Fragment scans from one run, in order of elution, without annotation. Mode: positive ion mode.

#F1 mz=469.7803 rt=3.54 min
m/z, intensité %
133.0859, 100
89.0587, 70
461.2670, 41
166.0897, 40
177.1119, 37
144.0776, 29
461.7700, 25
188.1040, 24
450.2741, 22
232.1279, 22
210.1125, 22
221.1377, 22
199.1247, 20
254.1462, 18
458.7910, 17
243.1495, 13
459.2925, 12
276.1556, 9
450.7784, 8
155.0995, 8
102.0677, 7
124.0786, 7
309.1897, 7
134.0887, 7
265.1674, 6
320.6833, 6
406.2482, 5
80.0539, 5

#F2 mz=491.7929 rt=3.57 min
m/z, intensité %
133.0856, 100
89.0596, 74
177.1122, 68
483.2799, 31
188.1051, 31
483.7859, 27
166.0899, 20
199.1270, 20
480.7979, 19
144.0786, 19
210.1182, 18
254.1419, 18
221.1369, 18
232.1294, 18
472.2862, 15
276.1569, 14
481.3074, 11
134.0906, 11
243.1532, 10
472.7938, 10
155.1000, 10
298.1713, 9
90.0645, 9
265.1711, 8
80.0542, 8
102.0686, 7
178.1134, 6
87.0454, 6

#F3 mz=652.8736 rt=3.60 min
m/z, intensité %
644.3624, 100
133.0854, 66
644.8663, 64
652.8657, 61
89.0588, 53
641.8865, 45
642.3874, 34
177.1126, 32
633.3712, 25
645.3674, 24
642.8913, 19
633.8781, 13
650.3984, 12
393.2104, 10
221.1422, 10
87.0463, 10
349.1847, 10
525.2845, 9
481.2644, 8
437.2367, 8
645.8597, 8
305.1619, 8
239.1481, 8
634.3756, 8
283.1744, 7
643.3917, 7
217.1052, 7
463.2534, 6

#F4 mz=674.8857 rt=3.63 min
m/z, intensité %
133.0858, 100
666.3737, 79
89.0592, 72
666.8782, 67
674.8806, 66
663.8964, 49
177.1116, 42
664.3954, 27
437.2327, 26
655.3789, 25
667.3808, 21
393.2098, 21
87.0428, 20
155.0692, 19
664.9044, 16
481.2608, 15
672.4088, 15
305.1550, 14
111.0428, 11
243.1221, 11
655.8797, 10
569.3185, 10
195.1191, 10
261.1331, 9
349.1890, 9
287.1451, 9
526.2874, 8
656.3988, 8

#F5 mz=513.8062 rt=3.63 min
m/z, intensité %
89.0591, 100
133.0859, 87
505.2932, 50
505.7974, 45
210.1195, 37
177.1123, 36
254.1426, 35
144.0768, 29
221.1393, 26
503.3195, 26
513.8121, 24
502.8116, 23
232.1305, 21
166.0901, 20
243.1517, 17
188.1025, 13
199.1234, 13
175.0956, 12
124.0796, 12
265.1650, 11
80.0530, 10
276.1581, 10
506.2890, 10
317.7048, 9
239.1214, 9
494.2994, 9
230.1523, 8
511.3226, 8

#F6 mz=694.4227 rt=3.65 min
m/z, intensité %
688.3906, 100
89.0598, 58
133.0852, 55
685.9102, 37
688.8905, 34
177.1113, 21
686.4113, 19
686.9147, 18
349.1835, 17
677.3892, 15
437.2415, 15
694.4183, 14
393.2120, 14
305.1555, 12
677.8907, 11
251.0817, 9
525.2816, 9
87.0426, 8
689.3908, 8
287.1470, 8
375.1974, 8
131.0697, 7
217.1008, 7
481.2604, 7
438.2336, 7
609.3044, 6
689.8832, 6
419.2202, 6

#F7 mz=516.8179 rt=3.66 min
m/z, intensité %
133.0858, 100
89.0592, 91
177.1133, 80
221.1404, 33
155.0993, 29
199.1264, 26
193.0489, 24
80.0543, 22
243.1540, 19
87.0420, 12
265.1616, 10
168.1081, 9
102.0679, 8
175.0953, 8
124.0812, 7
146.0937, 6
90.0626, 6
166.0889, 5
117.0919, 5
283.1783, 5
239.1503, 5
134.0868, 5

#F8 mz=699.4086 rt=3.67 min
m/z, intensité %
133.0859, 100
89.0592, 78
177.1126, 60
696.8956, 52
688.8932, 34
697.3907, 33
696.3715, 30
688.3895, 29
221.1379, 23
239.1464, 17
87.0458, 17
437.2339, 15
283.1749, 14
697.9072, 14
393.2127, 13
481.2626, 13
689.8958, 12
195.1246, 12
175.0953, 12
525.2837, 11
178.1181, 10
689.3934, 10
331.1694, 10
95.0474, 9
287.1520, 9
81.0344, 9
419.2315, 9
217.1050, 8

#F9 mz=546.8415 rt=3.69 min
m/z, intensité %
133.0853, 100
89.0594, 85
177.1125, 67
221.1395, 30
166.0898, 25
545.2885, 24
210.1189, 21
546.8428, 18
199.1254, 17
188.1035, 17
243.1513, 17
265.1646, 16
144.0769, 15
87.0421, 13
102.0671, 13
538.3270, 12
131.0701, 10
155.0995, 9
232.1299, 9
134.0887, 9
175.0948, 8
353.2156, 7
309.1869, 7
283.1739, 6
538.8311, 6
90.0616, 5
276.1527, 5
539.3320, 5

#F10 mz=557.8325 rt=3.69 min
m/z, intensité %
89.0592, 100
133.0857, 98
177.1116, 54
557.8318, 53
549.3243, 46
549.8219, 43
547.3429, 37
144.0779, 26
221.1378, 25
555.8566, 22
188.1044, 22
232.1300, 20
546.8449, 20
166.0931, 17
210.1180, 17
276.1585, 15
550.3169, 14
555.3541, 13
254.1410, 12
178.1156, 11
265.1594, 11
87.0454, 10
547.8556, 9
155.1013, 9
219.1224, 8
556.2854, 8
298.1707, 7
437.2354, 7

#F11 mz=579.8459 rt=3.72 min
m/z, intensité %
133.0856, 100
89.0594, 84
579.8451, 83
193.0498, 57
177.1123, 48
571.3340, 40
568.8524, 38
571.8324, 29
569.3576, 28
563.2674, 24
254.1428, 21
232.1288, 20
577.3632, 19
166.0920, 18
577.8733, 16
221.1383, 15
144.0786, 15
210.1134, 14
188.1010, 14
276.1542, 12
237.0746, 12
569.8563, 9
265.1614, 9
298.1691, 9
572.3400, 9
87.0429, 9
149.0249, 8
194.0572, 8

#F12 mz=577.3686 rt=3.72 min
m/z, intensité %
133.0857, 100
89.0590, 87
193.0483, 54
177.1114, 47
571.3339, 46
568.8522, 43
577.3654, 35
569.3572, 28
571.8356, 24
232.1306, 20
221.1381, 16
188.1041, 14
149.0239, 13
124.0811, 13
210.1166, 13
298.1708, 13
144.0778, 12
563.2794, 12
175.0985, 11
572.3417, 11
575.2870, 10
243.1519, 10
276.1553, 9
254.1388, 9
237.0745, 8
166.0865, 7
560.3424, 7
295.6930, 7

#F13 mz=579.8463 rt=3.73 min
m/z, intensité %
133.0852, 100
89.0596, 99
579.8493, 91
193.0492, 82
571.3304, 72
177.1110, 56
571.8381, 39
568.8572, 37
221.1371, 35
563.2683, 32
254.1436, 31
577.8654, 27
569.3555, 24
188.1038, 23
276.1570, 22
577.3638, 22
572.3335, 20
166.0904, 18
144.0785, 18
149.0234, 17
210.1172, 17
232.1312, 14
560.3372, 14
569.8472, 11
223.1578, 9
87.0453, 9
237.0757, 9
134.0908, 8

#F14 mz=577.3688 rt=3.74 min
m/z, intensité %
133.0858, 100
177.1108, 63
89.0588, 62
571.3320, 61
193.0496, 56
568.8566, 50
569.3561, 29
577.3721, 28
221.1378, 26
571.8364, 24
166.0917, 17
188.1035, 17
569.8500, 17
232.1275, 14
210.1173, 13
560.3462, 13
199.1229, 12
254.1405, 12
298.1725, 12
560.8548, 12
144.0780, 11
149.0241, 9
265.1612, 9
90.0629, 9
276.1627, 8
563.2760, 8
103.0374, 8
262.1339, 8

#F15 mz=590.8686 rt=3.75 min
m/z, intensité %
133.0858, 100
89.0593, 76
177.1121, 52
589.3135, 30
221.1387, 21
590.8635, 18
144.0785, 17
243.1520, 11
232.1301, 11
265.1652, 10
582.3483, 10
166.0888, 10
210.1130, 9
199.1272, 8
102.0679, 8
254.1437, 7
175.0952, 7
188.1037, 7
124.0807, 7
397.2473, 7
117.0903, 6
155.0984, 6
134.0871, 6
309.1922, 6
87.0450, 6
276.1566, 5
222.1427, 5
371.2267, 5

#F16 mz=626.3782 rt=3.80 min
m/z, intensité %
623.0317, 100
133.0854, 64
89.0593, 46
177.1125, 35
221.1384, 32
623.8734, 28
624.3742, 27
624.0331, 23
615.3566, 19
243.1526, 18
199.1243, 14
624.3246, 10
155.0983, 9
265.1645, 9
193.0483, 8
615.8611, 8
188.1053, 7
80.0540, 7
124.0812, 6
624.8735, 6
622.0267, 6
134.0860, 6
87.0444, 5
232.1274, 5
117.0895, 5
541.0057, 5
287.1775, 5
559.0190, 4

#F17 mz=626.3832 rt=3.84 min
m/z, intensité %
623.0310, 100
177.1125, 23
624.0372, 22
89.0599, 21
133.0853, 18
199.1266, 11
541.0067, 7
221.1400, 5
188.1050, 5
623.8599, 5
243.1525, 5
622.0255, 5
124.0805, 4
331.9540, 4

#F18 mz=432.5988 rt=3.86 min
m/z, intensité %
133.0863, 100
89.0585, 92
177.1137, 44
124.0813, 31
146.0939, 27
155.0984, 25
102.0667, 24
221.1380, 14
80.0529, 13
199.1252, 13
111.0766, 11
265.1641, 10
168.1090, 9
90.0592, 8
87.0423, 7
178.1147, 7
134.0870, 6
179.1189, 5
261.1373, 5
164.1062, 5
152.0562, 5
107.0710, 4
115.9546, 4
146.0464, 4
246.8169, 4
272.2012, 4
156.1012, 4
269.1575, 4

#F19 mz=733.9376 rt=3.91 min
m/z, intensité %
733.9409, 100
89.0597, 64
133.0869, 49
731.4659, 47
177.1144, 31
731.9535, 28
144.0779, 26
722.9445, 26
221.1405, 21
725.4387, 13
188.1024, 12
166.0885, 12
725.9412, 11
723.9434, 9
296.1964, 8
276.1581, 8
726.9332, 8
731.5247, 8
723.4434, 7
461.2718, 7
724.4734, 7
83.0487, 7
614.3301, 6
714.4418, 6
731.3177, 6
701.4105, 6
404.1201, 6
678.9224, 5

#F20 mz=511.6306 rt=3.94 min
m/z, intensité %
133.0855, 100
89.0594, 65
177.1126, 40
188.1030, 40
210.1184, 36
144.0776, 27
166.0887, 24
232.1297, 23
221.1209, 22
102.0676, 18
175.0982, 12
276.1547, 11
178.1131, 11
506.2920, 10
117.0895, 10
298.1725, 9
199.1192, 9
134.0880, 8
254.1445, 8
508.9308, 8

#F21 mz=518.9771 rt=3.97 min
m/z, intensité %
89.0591, 100
133.0858, 76
177.1128, 52
80.0553, 22
144.0769, 19
221.1398, 19
166.0925, 19
146.0937, 16
199.1242, 16
188.1064, 15
155.0979, 14
124.0810, 14
102.0670, 10
131.0699, 9
254.1439, 7
117.0926, 7
87.0452, 7
276.1508, 6
210.1169, 6
232.1275, 6
265.1625, 5
222.1416, 5
90.0622, 4
295.6932, 4
175.0963, 4
298.1780, 4

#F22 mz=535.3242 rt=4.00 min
m/z, intensité %
133.0859, 100
89.0592, 75
177.1125, 54
221.1385, 27
155.0982, 24
102.0672, 20
146.0920, 19
124.0815, 19
166.0914, 17
199.1250, 15
80.0547, 14
243.1523, 12
87.0428, 12
144.0765, 10
178.1162, 9
168.1071, 7
131.0694, 7
265.1622, 6
164.1048, 5
190.1206, 5
134.0877, 5
210.1112, 5
309.1941, 4
111.0724, 4

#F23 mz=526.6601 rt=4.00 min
m/z, intensité %
133.0858, 100
89.0595, 92
177.1128, 79
155.1005, 37
221.1374, 16
166.0898, 15
146.0931, 14
124.0798, 14
188.1006, 14
175.0980, 13
254.1456, 13
87.0427, 13
265.1653, 13
232.1332, 12
102.0680, 11
210.1182, 11
80.0540, 11
131.0690, 11
144.0771, 10
199.1287, 10
117.0940, 10
168.1093, 10
219.1216, 8
134.0887, 7
481.2695, 6
212.1360, 6
243.1509, 6
235.7930, 6

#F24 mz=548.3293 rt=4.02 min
m/z, intensité %
89.0590, 100
133.0849, 92
177.1129, 73
221.1385, 36
155.0994, 27
199.1254, 25
102.0670, 24
166.0890, 20
124.0803, 19
87.0425, 17
146.0951, 16
188.1028, 14
80.0546, 12
168.1070, 11
265.1641, 9
210.1164, 8
117.0881, 8
232.1302, 8
144.0791, 8
276.1554, 8
353.2180, 8
243.1510, 7
190.1200, 7
134.0894, 7
90.0647, 7
131.0698, 6
254.1399, 6
298.1704, 6

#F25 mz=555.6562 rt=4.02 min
m/z, intensité %
133.0854, 100
89.0599, 85
177.1120, 66
188.1024, 35
221.1386, 32
243.1555, 22
155.1010, 19
166.0908, 19
265.1632, 19
124.0809, 17
102.0686, 16
144.0775, 15
80.0543, 13
199.1250, 12
232.1309, 11
175.0970, 9
210.1171, 9
549.9780, 7
134.0898, 7
276.1565, 7
87.0425, 6
189.0432, 6
309.1877, 6
117.0898, 6
324.1914, 5
146.0939, 5
111.0753, 5
254.1424, 5

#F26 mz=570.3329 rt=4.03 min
m/z, intensité %
133.0854, 100
89.0590, 85
177.1116, 82
144.0777, 33
221.1386, 32
166.0897, 28
210.1150, 22
188.1047, 21
570.3268, 19
564.6580, 19
563.0029, 17
146.0951, 16
276.1552, 16
232.1294, 14
254.1430, 13
102.0671, 12
564.9915, 12
155.0996, 11
80.0528, 10
563.6716, 9
87.0428, 9
199.1270, 9
243.1556, 9
279.8160, 9
287.1729, 9
124.0790, 9
557.3314, 8
562.6640, 8

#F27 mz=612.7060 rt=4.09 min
m/z, intensité %
89.0589, 100
133.0859, 95
177.1121, 63
221.1380, 32
155.1003, 26
124.0804, 24
608.6812, 24
166.0923, 21
188.1040, 20
243.1514, 20
144.0776, 20
102.0672, 13
607.0359, 13
254.1411, 13
80.0541, 9
87.0421, 9
265.1632, 9
232.1269, 9
178.1170, 9
612.7108, 9
607.3616, 9
199.1255, 8
134.0902, 8
117.0875, 8
353.2137, 7
609.3477, 7
146.0921, 7
276.1591, 7

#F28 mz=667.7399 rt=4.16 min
m/z, intensité %
133.0848, 100
177.1122, 88
89.0597, 84
221.1402, 38
155.0984, 25
124.0802, 24
102.0683, 20
199.1246, 19
243.1510, 17
80.0534, 15
87.0415, 15
265.1653, 14
168.1063, 12
146.0937, 12
144.0773, 9
188.1051, 8
117.0928, 8
210.1155, 7
134.0885, 7
353.2211, 7
665.0306, 7
161.1186, 6
212.1362, 6
232.1281, 6
175.0974, 6
665.7477, 6
254.1431, 6
283.1732, 6

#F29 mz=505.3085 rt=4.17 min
m/z, intensité %
89.0594, 100
133.0857, 79
177.1122, 44
124.0804, 39
155.0981, 25
221.1374, 25
166.0899, 24
80.0544, 23
232.1323, 19
146.0931, 19
168.1087, 13
87.0450, 11
188.1022, 10
175.0893, 9
131.0690, 8
210.1179, 8
243.1495, 8
144.0773, 6
459.2843, 5
309.1911, 5
102.0662, 5
90.0632, 5
265.1459, 5
356.2709, 5
122.0634, 5
263.1419, 5
178.1086, 4
447.2196, 4

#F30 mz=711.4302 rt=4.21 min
m/z, intensité %
133.0845, 100
177.1116, 44
89.0581, 29
124.0802, 29
221.1404, 24
199.1241, 23
87.0426, 16
265.1642, 13
168.1055, 13
102.0689, 12
134.0904, 12
146.0927, 11
309.1866, 11
155.1008, 11
243.1478, 11
709.7518, 8
711.4288, 8
175.0935, 7
117.0909, 6
131.0704, 6
80.0553, 6
569.3304, 5
210.1145, 5
166.0912, 5
217.1064, 5
161.1223, 5
190.1319, 5
371.2253, 5

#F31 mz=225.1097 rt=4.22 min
m/z, intensité %
225.1112, 100
203.0212, 7
221.0343, 6
115.9467, 4
161.9789, 4
150.1318, 4
121.0992, 3
202.9655, 3
143.9305, 3
82.0658, 3
121.0631, 3
149.1333, 3
182.9671, 2
201.1080, 2

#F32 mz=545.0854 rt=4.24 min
m/z, intensité %
133.0856, 100
89.0589, 59
177.1119, 54
146.0948, 22
124.0809, 21
155.0994, 20
221.1376, 20
102.0675, 19
80.0541, 16
168.1077, 14
199.1274, 14
87.0427, 12
265.1662, 8
144.0775, 8
111.0744, 6
190.1180, 6
134.0903, 6
327.1949, 6
164.1018, 5
243.1502, 5
175.0961, 4

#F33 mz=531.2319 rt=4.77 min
m/z, intensité %
133.0854, 100
89.0583, 96
124.0811, 81
102.0673, 60
531.2321, 39
146.0937, 37
87.0432, 32
80.0528, 28
177.1132, 27
221.1405, 22
396.1978, 22
155.1001, 19
199.1268, 17
144.0767, 17
354.1547, 16
193.1044, 16
90.0609, 15
397.1927, 15
250.1028, 13
266.0947, 12
276.1172, 11
336.1432, 9
510.0031, 9
455.1455, 9
144.0466, 8
265.1674, 8
211.1062, 8
327.1969, 8

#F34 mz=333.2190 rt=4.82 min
m/z, intensité %
172.1338, 100
224.1272, 10
227.1959, 10
135.0030, 8
181.1239, 7
216.0556, 7
102.0661, 7
322.6837, 7
134.0874, 6
331.1854, 6
128.0697, 6
250.0208, 6
98.0587, 6
99.0798, 6
273.1754, 5
135.0407, 5
153.1290, 5
257.1667, 5
149.1001, 5
277.2153, 5
137.0993, 5
159.0780, 4
165.0838, 4
185.0349, 4

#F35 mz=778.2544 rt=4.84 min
m/z, intensité %
133.0855, 100
89.0592, 83
177.1125, 76
102.0677, 55
146.0939, 44
221.1370, 42
124.0798, 39
168.1077, 37
87.0428, 33
265.1675, 20
199.1255, 20
80.0540, 19
117.0886, 17
175.0954, 17
190.1201, 15
131.0685, 14
155.0996, 14
243.1562, 14
309.1906, 11
188.1047, 10
256.1595, 9
144.0768, 8
219.1235, 8
441.2662, 8
134.0921, 7
210.1168, 7
776.4625, 7
266.1693, 7

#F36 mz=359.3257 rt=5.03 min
m/z, intensité %
240.2312, 100
359.3272, 59
241.2378, 15
95.0866, 10
242.2451, 7
183.1720, 7
343.2621, 6
131.0699, 6
320.0220, 6
213.1533, 5
169.0827, 5
219.1363, 5
280.1238, 5
357.2018, 4
186.1302, 4
218.1290, 4
305.1973, 4

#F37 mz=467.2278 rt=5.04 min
m/z, intensité %
467.2282, 100
407.2086, 17
409.1899, 17
391.1549, 12
347.1561, 11
408.2134, 10
147.1165, 10
465.1902, 10
414.1560, 10
205.1577, 9
347.1849, 9
165.1417, 9
105.0720, 8
137.0495, 7
349.1776, 7
135.0799, 7
290.1851, 7
465.2290, 7
407.2663, 7
442.1268, 6
97.0533, 6
139.0201, 6
195.9966, 6
451.1561, 6
465.7035, 6
175.1445, 6
252.1081, 6
133.0980, 5

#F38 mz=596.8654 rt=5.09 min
m/z, intensité %
133.0848, 100
89.0598, 76
177.1098, 61
199.1305, 52
124.0823, 49
80.0537, 40
155.0985, 39
146.0929, 34
102.0681, 33
131.0662, 30
349.1829, 28
144.0794, 25
291.2214, 21
276.1704, 18
299.1734, 18
223.1364, 16
117.0904, 15
175.0956, 15
546.2852, 15
134.0902, 14
149.0200, 13
212.1424, 13
317.1809, 13
318.1931, 13
207.0618, 12
477.2606, 12
287.6881, 12
557.2933, 12

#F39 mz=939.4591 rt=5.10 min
m/z, intensité %
343.1301, 100
344.1379, 22
641.2859, 13
166.0891, 11
659.1117, 10
404.9008, 8
321.1449, 8
779.4279, 7
892.6252, 7
920.4089, 7
532.2745, 7
621.4238, 7
89.0576, 7
313.2140, 7
322.1559, 6
693.2032, 6
196.0872, 6
292.1790, 6
339.1581, 6
417.0134, 6
512.7446, 6
811.0316, 6
924.5744, 6
132.0942, 6
239.1252, 6
259.7638, 6
537.0763, 6
699.4510, 5

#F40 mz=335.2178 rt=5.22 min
m/z, intensité %
335.2219, 100
176.1441, 10
301.1703, 10
159.9737, 9
324.0372, 9
333.2259, 9
95.0877, 8
139.0748, 8
319.2090, 8
279.2105, 7
296.0819, 7
301.2174, 6
161.0962, 6
225.1104, 5
243.1235, 5
137.1109, 5
287.1831, 5
299.1960, 5
332.8979, 5
225.0938, 4
261.2219, 4

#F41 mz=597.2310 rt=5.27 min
m/z, intensité %
133.0847, 100
89.0590, 53
597.2358, 47
177.1092, 46
221.1376, 24
146.0949, 23
117.0878, 21
289.1544, 19
124.0786, 19
87.0464, 18
299.1677, 17
144.0749, 16
256.1683, 15
254.1598, 15
317.1606, 15
208.1245, 14
274.2734, 14
102.0666, 13
174.0824, 13
293.1545, 13
321.8408, 13
576.6928, 13
155.0912, 12
155.1056, 12
216.1339, 12
358.6964, 11
233.0757, 11
382.1802, 11

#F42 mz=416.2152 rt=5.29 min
m/z, intensité %
119.0850, 100
135.0795, 22
120.0893, 11
133.0665, 5

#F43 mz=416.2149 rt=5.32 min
m/z, intensité %
119.0852, 100
135.0803, 12
120.0884, 10

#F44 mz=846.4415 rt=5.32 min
m/z, intensité %
415.2113, 100
119.0852, 52
416.2146, 39
432.2414, 38
135.0801, 30
437.1965, 24
281.1393, 24
433.2365, 14
131.0817, 13
136.0798, 11
282.1479, 10
177.1134, 9
755.1827, 7
434.2534, 7
468.0092, 6
133.0835, 6
369.1656, 5
417.2093, 5
120.0906, 5
647.3803, 5
357.1394, 5
289.2208, 5
784.3796, 5
328.2280, 4
608.2109, 4
80.0497, 4
89.0597, 4
253.1841, 4

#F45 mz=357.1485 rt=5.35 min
m/z, intensité %
357.1468, 100
315.1811, 15
333.2098, 15
119.0838, 12
295.2263, 8
190.1593, 7
314.1664, 7
321.2256, 6
329.2372, 6
232.1851, 6
91.0533, 6
236.2158, 6
245.1616, 6
254.0832, 6
346.2002, 5
81.0719, 5
107.0899, 5
92.0558, 5
341.2526, 5
221.1447, 4
160.0408, 4
355.2543, 4
235.2066, 4
240.1098, 4
313.1807, 4
341.2339, 4

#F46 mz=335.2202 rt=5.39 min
m/z, intensité %
335.2184, 100
243.1750, 3
329.9078, 2
161.1315, 2
211.0516, 2
333.1850, 2
93.0689, 1
111.1198, 1
257.2141, 1
227.2052, 1
257.0465, 1
277.2097, 1
235.1245, 1
294.1770, 1
126.9534, 1
331.1931, 1
333.3331, 1
256.1652, 1
275.1193, 1
157.0667, 1
221.1499, 1
279.7999, 1
300.1981, 1
141.0823, 1
197.1812, 1
107.0684, 1
307.1192, 1

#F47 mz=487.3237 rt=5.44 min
m/z, intensité %
487.3208, 100
277.0048, 14
247.1655, 12
145.1018, 12
419.1871, 12
361.0547, 11
81.0327, 10
445.2782, 10
485.3698, 10
420.1736, 9
453.7873, 9
437.1907, 9
161.1362, 9
197.0697, 8
257.1904, 8
283.1380, 8
251.1123, 8
365.0910, 8
146.1060, 8
133.0863, 7
393.1022, 7
117.0685, 7
249.0973, 7
272.9653, 7
445.1610, 7
171.0163, 7
426.1367, 7
187.0200, 6

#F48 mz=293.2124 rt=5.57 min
m/z, intensité %
293.2130, 100
121.0626, 23
283.1689, 11
165.1284, 9
195.0648, 6
152.1411, 6
173.1013, 5

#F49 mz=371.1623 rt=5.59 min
m/z, intensité %
371.1621, 100
346.2213, 17
336.2274, 15
239.1291, 13
328.2111, 9
150.0561, 9
89.0602, 9
137.0885, 8
172.1075, 8
190.0813, 8
256.2058, 8
116.0731, 8
215.0546, 8
261.1083, 8
351.1386, 7
193.1553, 7
345.2083, 7
167.1449, 6
281.2302, 6
290.9334, 6
368.0321, 6
368.4277, 6
163.1407, 6
90.0548, 5
135.1134, 5
205.1917, 5
233.0861, 5
241.0868, 5

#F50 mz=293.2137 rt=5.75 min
m/z, intensité %
293.2103, 100
249.1839, 27
233.1571, 11
217.1221, 7
119.0835, 7
250.1870, 6
275.1991, 6
121.0655, 5
151.1151, 4
277.2089, 4
217.1553, 4
223.1404, 4
95.0471, 4
104.9968, 4
237.1426, 4
199.0634, 4
125.0584, 3
99.0688, 3
165.1256, 3
137.0572, 3
219.1301, 3
107.0884, 3
178.1316, 3
191.1363, 3
93.0713, 3
207.1199, 3
166.1320, 3
191.0979, 2

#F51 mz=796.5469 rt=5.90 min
m/z, intensité %
796.5455, 100
794.4858, 7
385.1750, 5
177.1132, 5
371.1660, 4
393.2210, 4
167.0935, 4
787.7646, 4
750.8449, 3
338.7152, 3
557.3331, 3
694.8134, 3
777.3593, 3
133.0880, 3
212.2090, 3
793.4943, 3
241.1672, 3
781.4359, 3
677.3260, 3
671.0829, 3
605.3923, 3
714.3054, 3
735.3398, 3
740.3612, 3
221.1391, 3
534.3215, 3
93.0706, 3
671.0106, 3

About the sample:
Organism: Homo sapiens
MS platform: maXis impact HD
Extract: 90% ethanol-water
Material: stool (fecal swab)
Method: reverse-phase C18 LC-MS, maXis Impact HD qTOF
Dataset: American Gut Phase 1 - Metabolomics
Keywords: human, stool, fecal, metabolome
Accession: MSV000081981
